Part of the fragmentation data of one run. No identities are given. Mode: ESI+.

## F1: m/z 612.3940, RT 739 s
<moz>612.057 612.412</moz>
<h>1 100</h>

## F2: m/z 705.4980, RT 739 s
<moz>175.131 388.770 448.192 554.789 563.530 564.507 564.536 565.508 687.588 689.401</moz>
<h>41 41 46 38 49 84 100 88 45 35</h>

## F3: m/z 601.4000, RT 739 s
<moz>117.093 175.138 215.062 233.183 257.179 349.272 482.314 531.926 539.377 554.367</moz>
<h>100 42 56 61 87 74 63 43 74 44</h>

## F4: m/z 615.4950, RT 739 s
<moz>235.176 241.867 278.186 298.108 311.155 416.255 448.213 602.210 603.963 610.682</moz>
<h>18 21 100 23 36 18 18 24 27 23</h>

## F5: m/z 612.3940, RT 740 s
<moz>612.412</moz>
<h>100</h>

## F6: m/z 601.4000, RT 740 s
<moz>117.086 117.095 175.139 186.131 233.172 255.102 345.184 495.948 503.323 505.331</moz>
<h>51 71 84 85 72 46 60 47 100 44</h>

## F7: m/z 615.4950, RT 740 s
<moz>133.086 157.104 223.990 278.187 279.182 322.824 560.386 575.285 575.970 593.350</moz>
<h>27 32 24 100 32 49 32 26 25 24</h>

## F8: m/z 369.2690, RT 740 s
<moz>123.118 153.054 212.081 234.140 297.165 299.235 327.078 327.170 329.182 369.264</moz>
<h>48 31 54 29 29 30 47 32 63 100</h>

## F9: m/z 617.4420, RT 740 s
<moz>117.090 318.126 318.203 333.160 400.193 414.954 457.272</moz>
<h>54 100 61 53 74 58 54</h>

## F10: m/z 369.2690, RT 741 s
<moz>86.060 161.129 165.053 175.089 254.907 327.084 327.210 335.227 352.212 352.235</moz>
<h>98 80 47 77 89 47 100 58 69 83</h>

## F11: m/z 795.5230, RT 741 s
<moz>536.763 588.967 618.953 652.434 736.467 736.759 759.019 761.313 787.652 795.526</moz>
<h>2 2 3 2 2 2 2 2 2 100</h>

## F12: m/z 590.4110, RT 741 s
<moz>59.049 108.091 175.142 192.094 233.178 291.232 407.246 557.842 563.333 590.417</moz>
<h>12 25 13 14 11 21 13 21 12 100</h>

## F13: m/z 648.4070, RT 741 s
<moz>281.167 384.950 501.250 503.340 507.864 591.593 607.162 607.258 612.416 612.918</moz>
<h>100 22 42 25 31 25 27 24 84 30</h>

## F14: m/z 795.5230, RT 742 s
<moz>175.141 369.373 390.314 436.026 437.231 611.500 629.981 722.089 752.003 795.531</moz>
<h>4 4 6 2 2 2 1 2 2 100</h>

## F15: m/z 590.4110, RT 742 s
<moz>59.049 108.088 117.093 118.095 133.092 163.158 416.216 417.358 455.361 486.105</moz>
<h>45 93 100 53 41 47 60 46 54 54</h>

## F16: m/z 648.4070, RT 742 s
<moz>144.081 256.205 388.324 417.066 482.307 612.401 612.420 613.417 621.387 626.933</moz>
<h>81 75 49 44 100 62 100 43 68 63</h>

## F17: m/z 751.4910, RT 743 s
<moz>59.055 150.175 313.168 420.227 477.332 598.388 666.175 711.473 748.523 751.501</moz>
<h>1 2 1 1 1 1 1 1 1 100</h>

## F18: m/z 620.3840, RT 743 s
<moz>117.093 157.118 194.115 196.043 215.173 233.185 481.282 512.244 560.344 620.389</moz>
<h>4 6 4 5 10 5 7 4 7 100</h>

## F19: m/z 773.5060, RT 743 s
<moz>117.093 498.826 527.276 556.257 598.399 600.332 618.566 622.962 750.997 773.510</moz>
<h>2 1 1 1 1 1 1 1 1 100</h>

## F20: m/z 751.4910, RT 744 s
<moz>251.906 288.187 453.008 596.299 641.796 711.291 733.476 738.624 747.458 751.500</moz>
<h>1 1 1 1 1 2 1 1 1 100</h>

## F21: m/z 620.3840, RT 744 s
<moz>133.085 175.141 233.173 233.185 302.205 352.032 382.919 389.253 500.654 602.389</moz>
<h>54 96 100 95 55 63 70 54 57 52</h>

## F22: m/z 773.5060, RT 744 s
<moz>221.085 237.157 252.195 301.248 427.285 523.201 523.672 723.919 754.066 773.507</moz>
<h>1 1 2 1 2 1 2 1 1 100</h>

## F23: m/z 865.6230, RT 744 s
<moz>273.189 288.705 353.914 579.464 635.430 756.491 811.443 824.947 849.233 865.622</moz>
<h>2 2 2 2 2 2 3 2 2 100</h>

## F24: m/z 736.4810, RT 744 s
<moz>221.142 399.341 419.102 451.871 467.819 501.271 537.208 567.565 637.378 707.992</moz>
<h>50 47 45 58 62 50 70 100 52 86</h>

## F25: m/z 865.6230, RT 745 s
<moz>235.159 266.188 319.125 345.203 473.117 606.318 676.534 772.833 774.469 865.622</moz>
<h>2 2 2 1 2 2 2 2 2 100</h>

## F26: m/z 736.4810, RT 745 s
<moz>184.069 222.895 311.153 536.085 645.475 694.170 696.295 709.312 719.093 736.491</moz>
<h>1 3 1 1 1 2 2 2 1 100</h>

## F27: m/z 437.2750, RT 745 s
<moz>159.040 181.130 337.185 376.298 396.242 397.204 397.223 397.243 397.272 398.206</moz>
<h>34 34 38 32 73 81 48 100 49 45</h>

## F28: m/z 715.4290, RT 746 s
<moz>59.052 132.038 162.985 175.135 220.173 527.344 575.516 644.395 697.454 715.436</moz>
<h>5 4 5 4 4 6 10 5 5 100</h>

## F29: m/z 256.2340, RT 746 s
<moz>67.060 88.073 88.079 100.083 102.088 119.051 130.119 160.067 175.087 241.106</moz>
<h>36 38 100 37 65 45 29 50 52 31</h>

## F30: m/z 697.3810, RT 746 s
<moz>117.091 311.290 311.301 312.307 577.351 593.389 616.085 637.379 638.380 653.425</moz>
<h>20 29 87 59 72 20 21 100 74 27</h>

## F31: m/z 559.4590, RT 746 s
<moz>250.178 251.180 425.319 466.329 559.458</moz>
<h>100 11 4 5 10</h>

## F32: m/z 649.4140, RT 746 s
<moz>295.212 326.712 361.893 384.869 472.241 533.302 604.412 606.339 613.420 622.355</moz>
<h>63 77 79 46 47 86 100 54 86 51</h>

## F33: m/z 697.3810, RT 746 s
<moz>311.298 312.304 517.330 518.345 546.350 578.357 637.371 637.392 638.378 667.578</moz>
<h>100 53 21 18 22 21 29 31 85 23</h>

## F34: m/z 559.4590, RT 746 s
<moz>151.072 207.014 250.179 251.181 335.220 385.193 389.211 427.112 520.344 541.397</moz>
<h>5 6 100 13 6 7 6 6 7 9</h>

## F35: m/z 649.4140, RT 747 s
<moz>208.141 218.086 338.210 423.366 424.243 439.211 569.858 614.421 626.363 649.406</moz>
<h>38 27 25 28 22 24 36 24 20 100</h>

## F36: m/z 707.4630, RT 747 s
<moz>349.015 461.753 636.986 703.893 707.472</moz>
<h>1 1 2 1 100</h>

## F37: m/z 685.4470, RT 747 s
<moz>133.090 235.157 247.206 270.244 279.989 346.061 506.834 552.844 604.972 648.908</moz>
<h>47 31 100 35 32 44 40 36 39 32</h>

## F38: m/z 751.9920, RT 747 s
<moz>135.091 200.950 301.083 407.310 417.266 435.259 549.082 549.364 639.737 752.000</moz>
<h>3 2 2 2 3 2 2 3 2 100</h>

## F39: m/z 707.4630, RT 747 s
<moz>706.969 707.338 707.380 707.474 707.568 707.815</moz>
<h>1 1 1 100 1 1</h>

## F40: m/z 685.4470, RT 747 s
<moz>89.060 261.037 399.392 404.228 502.398 539.767 539.824 618.142 640.382 685.454</moz>
<h>1 1 1 5 1 1 1 1 1 100</h>

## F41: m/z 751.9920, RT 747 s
<moz>117.090 175.112 233.179 333.032 440.438 488.792 514.680 571.490 707.299 752.001</moz>
<h>2 2 2 2 2 2 2 2 2 100</h>

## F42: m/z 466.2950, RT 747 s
<moz>201.022 212.243 239.149 240.019 256.970 319.068 425.284 426.321 449.318 466.300</moz>
<h>30 26 32 31 34 27 43 39 34 100</h>

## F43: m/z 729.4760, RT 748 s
<moz>115.077 171.073 311.330 499.068 567.530 574.714 618.413 636.701 686.455 729.483</moz>
<h>1 1 1 1 1 1 1 1 1 100</h>

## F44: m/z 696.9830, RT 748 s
<moz>188.104 239.183 255.153 273.179 311.298 312.294 333.126 429.275 625.552 652.255</moz>
<h>8 10 10 10 100 12 10 9 8 12</h>

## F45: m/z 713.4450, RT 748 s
<moz>69.073 191.139 211.098 227.238 315.223 333.194 582.874 612.419 614.759 637.205</moz>
<h>60 100 49 61 45 40 46 45 45 70</h>

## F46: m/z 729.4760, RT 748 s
<moz>89.060 193.201 286.109 503.291 551.105 612.597 621.415 671.520 687.502 729.485</moz>
<h>1 1 1 1 1 1 1 1 2 100</h>

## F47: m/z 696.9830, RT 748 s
<moz>311.265 311.298 312.307 327.203 335.220 357.225 369.133 534.843 623.913 677.016</moz>
<h>12 100 12 14 16 14 13 14 17 14</h>

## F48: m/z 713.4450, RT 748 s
<moz>89.060 238.151 285.287 428.138 442.373 499.349 648.750 653.711 708.204 713.436</moz>
<h>11 11 23 30 17 11 21 12 16 100</h>

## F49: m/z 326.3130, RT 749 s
<moz>74.064 97.107 116.106 170.094 241.087 244.168 256.266 285.092 285.104 285.118</moz>
<h>8 6 10 5 6 5 100 7 10 12</h>

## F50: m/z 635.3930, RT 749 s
<moz>115.078 178.120 323.170 361.094 549.435 570.144 571.399 573.510 607.352 607.595</moz>
<h>53 81 52 52 52 71 52 81 100 83</h>

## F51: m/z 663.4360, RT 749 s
<moz>115.081 117.099 240.867 283.200 292.918 368.304 419.229 608.404 620.407 633.134</moz>
<h>38 33 51 56 37 40 39 49 100 53</h>

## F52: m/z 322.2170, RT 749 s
<moz>171.108 189.098 210.136 211.171 233.197 237.083 263.129 266.197 304.283 322.219</moz>
<h>60 37 40 38 32 31 41 54 31 100</h>

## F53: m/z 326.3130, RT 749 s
<moz>69.076 70.066 102.093 201.134 227.175 250.148 256.263 257.268 257.276 285.102</moz>
<h>4 4 4 4 4 3 100 22 7 14</h>

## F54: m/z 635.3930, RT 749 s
<moz>142.164 245.062 347.168 403.236 410.337 417.768 541.681 556.364 577.359 590.439</moz>
<h>61 47 59 100 59 76 61 51 69 59</h>

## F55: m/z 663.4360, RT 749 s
<moz>103.078 189.122 233.182 393.759 430.354 448.300 550.431 627.830 629.901 663.445</moz>
<h>3 2 2 2 3 2 4 2 3 100</h>

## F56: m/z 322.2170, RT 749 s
<moz>55.022 95.088 116.060 150.953 205.088 205.115 223.136 238.162 281.052 282.216</moz>
<h>62 45 49 53 65 60 100 76 56 65</h>

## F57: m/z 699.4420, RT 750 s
<moz>147.102 254.829 324.860 383.230 450.892 484.367 497.353 561.536 663.532 665.360</moz>
<h>41 67 37 36 50 37 34 33 45 100</h>

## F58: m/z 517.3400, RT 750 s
<moz>189.021 223.132 304.242 329.243 371.160 389.321 403.354 405.291 416.897 517.347</moz>
<h>6 4 11 7 4 8 6 4 4 100</h>

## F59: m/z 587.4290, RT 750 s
<moz>223.816 268.098 401.144 479.908 503.220 523.333 543.436 552.392 568.344 570.374</moz>
<h>49 61 37 45 39 40 100 42 36 37</h>

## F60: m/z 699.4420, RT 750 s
<moz>174.891 258.999 461.276 515.358 517.273 612.378 643.268 654.905 672.971 699.432</moz>
<h>12 6 10 6 7 5 12 7 6 100</h>

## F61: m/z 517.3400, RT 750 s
<moz>118.087 171.001 256.811 322.219 405.162 429.111 431.772 438.064 440.367 500.250</moz>
<h>46 53 35 57 43 47 43 100 53 41</h>

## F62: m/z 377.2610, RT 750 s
<moz>119.093 149.042 163.061 167.062 179.058 191.173 252.198 295.070 326.295 327.304</moz>
<h>29 58 100 59 35 21 28 24 32 27</h>

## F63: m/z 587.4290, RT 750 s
<moz>126.066 347.166 361.163 387.135 408.781 415.885 501.250 517.363 525.767 570.407</moz>
<h>57 79 72 58 53 64 68 91 58 100</h>

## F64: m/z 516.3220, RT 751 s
<moz>170.158 175.013 418.276 422.479 434.971 476.302 476.388 481.302 495.316 498.425</moz>
<h>34 36 31 82 36 32 47 43 100 32</h>

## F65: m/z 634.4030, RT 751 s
<moz>112.921 133.088 151.079 206.141 217.094 259.168 272.181 382.287 391.220 436.356</moz>
<h>58 68 44 52 74 62 71 70 42 100</h>

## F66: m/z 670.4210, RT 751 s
<moz>253.103 312.306 375.179 510.322 553.435 563.455 567.621 588.339 591.443 651.229</moz>
<h>100 73 82 93 69 80 89 71 73 87</h>

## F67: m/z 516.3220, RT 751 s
<moz>141.123 161.021 217.082 340.172 361.202 413.057 419.454 475.357 495.326 499.342</moz>
<h>41 45 43 100 90 52 41 43 59 88</h>

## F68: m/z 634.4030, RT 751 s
<moz>229.123 273.197 337.213 374.319 386.347 423.936 461.916 546.702 553.953 634.403</moz>
<h>22 48 38 35 37 57 22 23 24 100</h>

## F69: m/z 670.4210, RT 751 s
<moz>117.091 166.131 249.071 321.167 325.209 358.234 463.282 490.825 505.443 550.342</moz>
<h>100 60 82 67 98 69 62 76 93 73</h>

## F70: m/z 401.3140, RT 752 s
<moz>107.090 123.125 159.116 175.115 201.125 253.205 361.263 365.320 383.336 401.317</moz>
<h>69 50 53 100 64 61 63 81 62 47</h>

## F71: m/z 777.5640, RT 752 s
<moz>75.049 336.224 409.269 466.110 508.808 675.811 694.436 736.504 740.546 777.571</moz>
<h>1 1 1 2 1 2 1 1 1 100</h>

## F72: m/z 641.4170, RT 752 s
<moz>115.121 221.129 234.182 283.260 309.188 319.229 365.223 437.188 466.228 624.434</moz>
<h>90 47 69 100 40 38 40 60 57 41</h>

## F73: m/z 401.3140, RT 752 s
<moz>109.099 119.083 119.092 137.057 151.154 193.201 245.239 253.197 365.329 383.331</moz>
<h>38 35 30 36 24 29 42 50 25 100</h>

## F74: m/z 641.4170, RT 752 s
<moz>221.148 283.256 284.270 368.265 518.289 518.354 538.705 569.397 570.927 607.482</moz>
<h>53 53 59 61 61 59 61 63 100 69</h>

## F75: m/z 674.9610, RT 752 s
<moz>159.146 186.121 222.133 229.145 441.081 449.505 519.383 521.956 632.989 658.440</moz>
<h>36 93 31 51 100 35 46 43 36 33</h>

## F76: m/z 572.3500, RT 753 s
<moz>180.034 199.158 207.143 216.927 231.136 336.747 341.304 376.219 497.207 510.354</moz>
<h>75 78 66 88 91 100 78 81 84 69</h>

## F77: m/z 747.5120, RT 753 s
<moz>177.115 204.075 243.157 347.210 374.301 408.114 647.173 665.099 707.657 731.462</moz>
<h>69 65 100 43 58 74 66 93 46 62</h>

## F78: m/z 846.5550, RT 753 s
<moz>247.198 324.217 370.275 537.417 619.692 694.859 763.111 763.374 807.018 846.555</moz>
<h>3 5 3 3 5 3 5 3 3 100</h>

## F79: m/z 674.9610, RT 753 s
<moz>117.092 131.071 131.079 237.069 414.662 429.288 477.320 507.340 628.452 641.443</moz>
<h>62 100 65 56 88 55 67 41 41 55</h>

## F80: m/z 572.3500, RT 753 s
<moz>133.086 217.088 264.897 284.296 458.342 459.338 490.362 491.096 555.354 556.104</moz>
<h>63 58 75 80 65 75 65 100 63 85</h>

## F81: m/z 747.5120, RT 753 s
<moz>140.067 140.073 184.080 202.040 461.971 474.279 602.664 679.434 684.867 747.510</moz>
<h>7 6 6 8 6 6 6 9 6 100</h>

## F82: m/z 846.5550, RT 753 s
<moz>217.078 401.024 514.159 630.100 647.046 784.434 791.319 802.585 829.574 846.553</moz>
<h>3 2 2 3 3 3 5 3 3 100</h>

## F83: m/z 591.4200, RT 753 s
<moz>149.144 163.113 239.024 303.186 321.253 493.348 529.402 547.406 551.410 591.416</moz>
<h>16 9 15 10 14 17 12 13 14 100</h>

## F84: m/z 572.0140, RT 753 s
<moz>135.004 217.996 233.077 245.159 305.261 364.765 431.302 447.129 490.955 535.501</moz>
<h>62 80 70 100 77 52 49 49 70 59</h>

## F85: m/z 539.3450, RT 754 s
<moz>73.028 175.138 197.111 231.144 242.034 278.939 327.189 327.202 403.166 435.005</moz>
<h>64 77 59 100 70 75 55 55 77 64</h>

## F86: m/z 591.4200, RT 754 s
<moz>145.094 169.090 297.291 331.072 356.307 374.213 462.332 513.128 547.376 591.412</moz>
<h>15 26 13 16 21 13 13 15 23 100</h>

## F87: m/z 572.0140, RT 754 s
<moz>130.044 142.090 243.102 291.203 332.173 333.228 341.308 383.718 532.473 567.370</moz>
<h>39 39 68 71 100 41 47 41 65 41</h>

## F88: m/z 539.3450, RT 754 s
<moz>89.059 133.085 137.142 149.058 218.928 232.034 327.127 335.310 494.289 512.325</moz>
<h>56 52 79 53 100 60 56 74 56 60</h>

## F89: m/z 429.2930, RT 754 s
<moz>161.139 191.079 191.087 205.127 260.022 265.176 311.014 317.081 343.219 412.308</moz>
<h>46 40 47 23 25 29 29 100 29 40</h>

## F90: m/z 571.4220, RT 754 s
<moz>133.085 133.099 134.085 266.192 313.201 341.177 415.210 504.543 525.408 571.419</moz>
<h>2 1 2 1 1 1 1 1 1 100</h>

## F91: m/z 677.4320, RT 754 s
<moz>167.102 394.266 461.232 559.369 636.393 641.435 641.948 659.908 661.465 661.691</moz>
<h>38 41 38 70 41 100 39 61 85 87</h>

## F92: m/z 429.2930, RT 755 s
<moz>160.066 191.078 191.085 252.867 317.086 389.286 389.362 411.297 411.312 412.300</moz>
<h>100 75 32 28 61 52 29 28 24 26</h>

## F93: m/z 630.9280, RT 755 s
<moz>81.071 99.086 117.091 157.123 175.140 186.132 284.936 292.084 373.839 389.998</moz>
<h>56 40 47 47 33 100 33 33 39 91</h>

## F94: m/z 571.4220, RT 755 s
<moz>117.095 133.089 267.073 401.258 414.237 473.246 480.376 536.281 547.680 571.419</moz>
<h>2 3 2 1 2 1 2 2 2 100</h>

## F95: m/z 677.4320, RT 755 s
<moz>284.200 372.171 457.751 487.372 553.940 602.059 619.448 641.452 655.449 677.442</moz>
<h>3 3 3 3 4 3 5 3 6 100</h>

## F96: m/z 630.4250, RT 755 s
<moz>59.048 117.088 117.094 175.139 273.174 357.067 371.265 431.307 465.286 630.417</moz>
<h>60 51 100 68 82 43 58 44 45 72</h>

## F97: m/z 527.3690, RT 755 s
<moz>133.084 178.907 191.128 274.230 342.207 349.679 445.804 485.320 487.330 487.418</moz>
<h>58 41 44 48 52 41 50 45 46 100</h>

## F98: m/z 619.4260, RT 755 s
<moz>108.083 117.092 179.078 182.052 187.112 199.080 209.997 357.216 572.391 619.427</moz>
<h>9 19 20 19 14 12 11 10 10 100</h>

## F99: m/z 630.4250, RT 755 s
<moz>59.051 117.093 175.136 186.119 331.213 356.076 371.195 371.250 389.273 610.715</moz>
<h>72 100 62 81 77 80 47 43 47 44</h>

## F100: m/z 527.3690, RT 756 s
<moz>95.089 244.018 250.224 284.060 328.208 371.791 374.144 395.713 486.374 510.476</moz>
<h>69 64 73 78 100 73 91 93 64 67</h>

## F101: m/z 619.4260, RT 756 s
<moz>59.048 108.090 157.979 207.020 233.174 478.385 558.057 590.403 600.042 619.432</moz>
<h>7 7 7 5 9 6 17 12 5 100</h>

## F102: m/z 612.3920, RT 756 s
<moz>87.044 333.022 399.244 437.020 481.287 504.562 538.134 555.418 567.467 608.793</moz>
<h>46 54 52 100 54 75 58 50 58 48</h>

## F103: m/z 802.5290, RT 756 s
<moz>251.130 362.166 376.915 510.282 535.046 535.362 563.197 667.420 736.307 802.532</moz>
<h>1 1 3 1 1 2 2 2 1 100</h>

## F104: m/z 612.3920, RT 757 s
<moz>97.071 117.081 245.081 268.178 385.085 451.327 528.427 541.956 543.325 567.420</moz>
<h>100 37 40 42 70 35 33 33 51 76</h>

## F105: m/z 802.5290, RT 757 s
<moz>243.101 431.183 524.275 547.347 588.448 648.610 718.553 761.331 763.445 783.556</moz>
<h>71 86 75 79 86 79 100 86 79 79</h>

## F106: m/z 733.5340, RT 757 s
<moz>81.075 175.133 186.128 292.187 338.306 458.924 476.520 592.527 592.553 733.544</moz>
<h>2 1 1 1 1 2 1 2 1 100</h>

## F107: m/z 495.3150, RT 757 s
<moz>89.063 133.084 177.114 181.085 207.137 273.091 383.155 450.273 455.355 479.346</moz>
<h>15 35 33 17 14 14 100 20 26 15</h>

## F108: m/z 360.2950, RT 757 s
<moz>91.056 122.074 147.116 161.044 179.053 189.073 235.165 247.040 280.056 344.258</moz>
<h>33 47 59 97 41 56 34 81 39 100</h>

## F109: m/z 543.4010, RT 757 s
<moz>212.972 255.129 341.129 356.138 463.189 473.390 501.362 502.316 515.830 525.478</moz>
<h>57 39 38 36 56 46 100 52 43 41</h>

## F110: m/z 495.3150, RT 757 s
<moz>89.028 89.069 205.052 221.160 235.001 454.340 455.266 466.328 478.449 493.018</moz>
<h>36 39 100 39 50 56 37 53 37 62</h>

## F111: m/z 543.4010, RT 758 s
<moz>206.177 237.013 301.146 363.281 379.793 419.264 455.257 499.224 503.439 526.378</moz>
<h>72 52 57 46 72 48 54 52 100 50</h>

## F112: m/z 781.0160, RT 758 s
<moz>136.116 175.130 550.328 558.702 575.517 577.539 597.485 674.747 765.897 781.019</moz>
<h>1 2 1 2 4 2 3 1 1 100</h>

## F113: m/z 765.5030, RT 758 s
<moz>194.115 221.137 254.254 519.358 588.608 598.345 614.873 625.456 625.502 685.357</moz>
<h>38 37 56 62 100 46 29 31 30 47</h>

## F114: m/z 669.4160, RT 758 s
<moz>196.866 261.224 355.884 396.000 555.373 612.290 641.440 641.934 651.413 652.394</moz>
<h>12 12 32 13 18 20 71 100 17 13</h>

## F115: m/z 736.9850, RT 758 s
<moz>375.334 387.177 391.984 455.229 523.463 561.373 591.120 666.392 694.690 736.987</moz>
<h>3 3 3 3 5 3 3 5 3 100</h>

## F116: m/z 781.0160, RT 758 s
<moz>100.070 175.135 243.228 283.276 321.022 453.042 612.274 632.133 736.391 781.024</moz>
<h>1 1 1 1 1 1 1 1 1 100</h>

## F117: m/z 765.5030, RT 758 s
<moz>334.210 368.035 406.246 530.852 549.383 607.343 683.404 683.953 723.500 765.509</moz>
<h>1 1 3 1 1 3 2 1 2 100</h>

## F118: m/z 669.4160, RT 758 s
<moz>301.284 305.204 311.305 377.255 427.281 466.346 549.484 588.411 629.011 641.431</moz>
<h>24 22 29 42 22 21 24 23 19 100</h>

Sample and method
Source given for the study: cover crops
Preparation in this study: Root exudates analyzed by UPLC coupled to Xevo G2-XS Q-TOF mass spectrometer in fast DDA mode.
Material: root exudate
Project: CoverCrop RootExudates LCMS/MS DDA
